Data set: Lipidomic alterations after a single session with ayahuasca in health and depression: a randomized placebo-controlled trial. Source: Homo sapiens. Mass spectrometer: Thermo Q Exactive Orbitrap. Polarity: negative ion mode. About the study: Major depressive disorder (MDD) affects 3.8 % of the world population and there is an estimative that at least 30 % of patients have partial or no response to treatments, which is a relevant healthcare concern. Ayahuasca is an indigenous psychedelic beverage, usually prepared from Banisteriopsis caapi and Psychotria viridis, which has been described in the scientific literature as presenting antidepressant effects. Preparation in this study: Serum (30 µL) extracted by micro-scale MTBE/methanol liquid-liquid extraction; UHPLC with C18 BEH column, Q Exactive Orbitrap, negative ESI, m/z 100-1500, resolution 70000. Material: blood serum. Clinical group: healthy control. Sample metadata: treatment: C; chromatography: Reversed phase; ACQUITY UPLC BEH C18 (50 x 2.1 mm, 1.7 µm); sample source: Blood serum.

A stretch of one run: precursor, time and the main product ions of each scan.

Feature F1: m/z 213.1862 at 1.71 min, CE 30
-----
154.947:100,
213.186:21,
172.958:17,
196.994:12
-----

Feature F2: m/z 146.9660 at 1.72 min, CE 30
-----
61.988:100
-----

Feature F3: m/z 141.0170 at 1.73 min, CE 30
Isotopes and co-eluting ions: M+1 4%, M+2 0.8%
-----
59.014:100
-----

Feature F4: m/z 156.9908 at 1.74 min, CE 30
-----
59.014:100,
154.947:13
-----

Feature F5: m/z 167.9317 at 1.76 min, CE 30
-----
82.954:100,
61.988:73,
84.951:10,
149.009:8,
76.970:7,
125.097:7
-----

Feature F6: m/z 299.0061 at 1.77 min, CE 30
-----
59.014:100,
217.003:47,
297.244:12,
174.993:11,
297.154:10,
239.059:7
-----

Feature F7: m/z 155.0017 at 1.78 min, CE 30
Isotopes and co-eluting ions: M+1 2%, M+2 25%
-----
59.014:100
-----

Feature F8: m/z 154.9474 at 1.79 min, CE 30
-----
59.014:100,
154.947:51
-----

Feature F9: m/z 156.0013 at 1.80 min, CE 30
-----
59.014:100
-----

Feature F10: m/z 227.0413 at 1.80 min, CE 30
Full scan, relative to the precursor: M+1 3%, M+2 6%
-----
59.014:100
-----

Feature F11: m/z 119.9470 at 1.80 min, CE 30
-----
61.988:100,
59.014:21,
93.035:6
-----

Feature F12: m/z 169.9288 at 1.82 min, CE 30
-----
61.988:100,
82.954:74,
84.951:73,
125.097:12
-----

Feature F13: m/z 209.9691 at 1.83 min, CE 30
-----
124.991:100,
61.988:13,
96.960:12,
167.020:9,
172.958:7,
154.947:7,
59.014:6,
127.001:6
-----

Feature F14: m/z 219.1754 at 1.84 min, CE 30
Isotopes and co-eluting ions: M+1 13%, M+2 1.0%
-----
219.175:100,
59.014:14,
174.992:4,
172.958:3,
217.003:2,
154.947:2,
60.017:1,
175.996:1,
156.944:1,
135.030:1,
178.986:1,
61.988:1
-----

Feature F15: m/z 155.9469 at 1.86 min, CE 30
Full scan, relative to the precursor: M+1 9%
-----
59.014:100
-----

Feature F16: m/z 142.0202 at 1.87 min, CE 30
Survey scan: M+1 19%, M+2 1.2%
-----
59.014:100
-----

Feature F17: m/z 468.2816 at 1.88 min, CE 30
-----
141.017:100,
59.014:48,
223.020:8,
61.988:7
-----

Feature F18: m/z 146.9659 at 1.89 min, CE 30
-----
61.988:100
-----

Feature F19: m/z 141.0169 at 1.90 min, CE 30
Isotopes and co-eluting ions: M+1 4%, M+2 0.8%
-----
59.014:100
-----

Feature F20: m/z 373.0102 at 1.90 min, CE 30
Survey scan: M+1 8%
-----
127.001:100,
141.017:77,
59.014:35,
209.004:5,
142.020:4
-----

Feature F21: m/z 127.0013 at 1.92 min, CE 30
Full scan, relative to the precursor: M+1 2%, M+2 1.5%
-----
59.014:100
-----

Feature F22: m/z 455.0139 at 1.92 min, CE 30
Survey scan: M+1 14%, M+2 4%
-----
141.017:100,
127.001:94,
59.014:33,
209.004:10,
223.020:6,
142.020:6
-----

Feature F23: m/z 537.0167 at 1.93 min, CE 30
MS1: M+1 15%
-----
141.017:100,
127.001:77,
59.014:38,
291.007:12,
209.004:12,
223.020:10,
61.988:6,
305.021:6,
142.020:4
-----

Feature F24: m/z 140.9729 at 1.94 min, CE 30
-----
59.014:100
-----

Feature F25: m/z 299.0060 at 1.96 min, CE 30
-----
59.014:100,
217.003:68,
174.992:16,
218.007:6,
297.245:6,
297.153:5,
239.059:5
-----

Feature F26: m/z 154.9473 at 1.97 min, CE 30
-----
59.014:100,
154.947:43,
73.029:5
-----

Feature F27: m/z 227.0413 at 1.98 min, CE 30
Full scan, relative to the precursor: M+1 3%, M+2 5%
-----
59.014:100
-----

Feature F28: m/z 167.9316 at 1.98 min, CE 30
-----
82.954:100,
61.988:79,
84.951:11,
125.097:9,
149.009:8,
76.970:8,
150.989:5,
83.025:4
-----

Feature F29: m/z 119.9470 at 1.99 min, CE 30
-----
61.988:100,
59.014:17,
93.035:4
-----

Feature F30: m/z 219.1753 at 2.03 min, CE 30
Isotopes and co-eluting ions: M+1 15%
-----
219.175:100,
59.014:14,
174.992:4,
217.003:3,
172.958:2,
175.996:2,
60.017:1,
154.947:1,
61.988:1,
124.942:1,
156.944:1,
112.985:1,
91.915:1
-----

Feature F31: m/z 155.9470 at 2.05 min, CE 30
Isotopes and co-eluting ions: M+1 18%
-----
59.014:100
-----

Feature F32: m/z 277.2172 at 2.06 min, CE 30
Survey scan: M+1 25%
-----
277.217:100,
61.988:37,
194.940:16,
176.929:16,
232.925:5,
59.014:5,
233.924:4,
91.916:2,
154.947:2,
234.922:2
-----

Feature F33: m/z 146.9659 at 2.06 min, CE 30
-----
61.988:100
-----

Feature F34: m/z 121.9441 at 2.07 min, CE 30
-----
61.988:100,
93.035:6
-----

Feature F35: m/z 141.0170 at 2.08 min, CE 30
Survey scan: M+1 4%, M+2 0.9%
-----
59.014:100
-----

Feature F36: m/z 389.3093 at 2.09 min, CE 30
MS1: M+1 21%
-----
59.014:100,
61.988:7,
141.017:5
-----

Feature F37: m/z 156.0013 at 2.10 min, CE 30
-----
59.014:100
-----

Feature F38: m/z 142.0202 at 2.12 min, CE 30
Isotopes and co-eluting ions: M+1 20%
-----
59.014:100
-----

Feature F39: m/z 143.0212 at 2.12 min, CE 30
-----
59.014:100,
60.017:6
-----

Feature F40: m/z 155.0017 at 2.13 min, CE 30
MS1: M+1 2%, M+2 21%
-----
59.014:100
-----
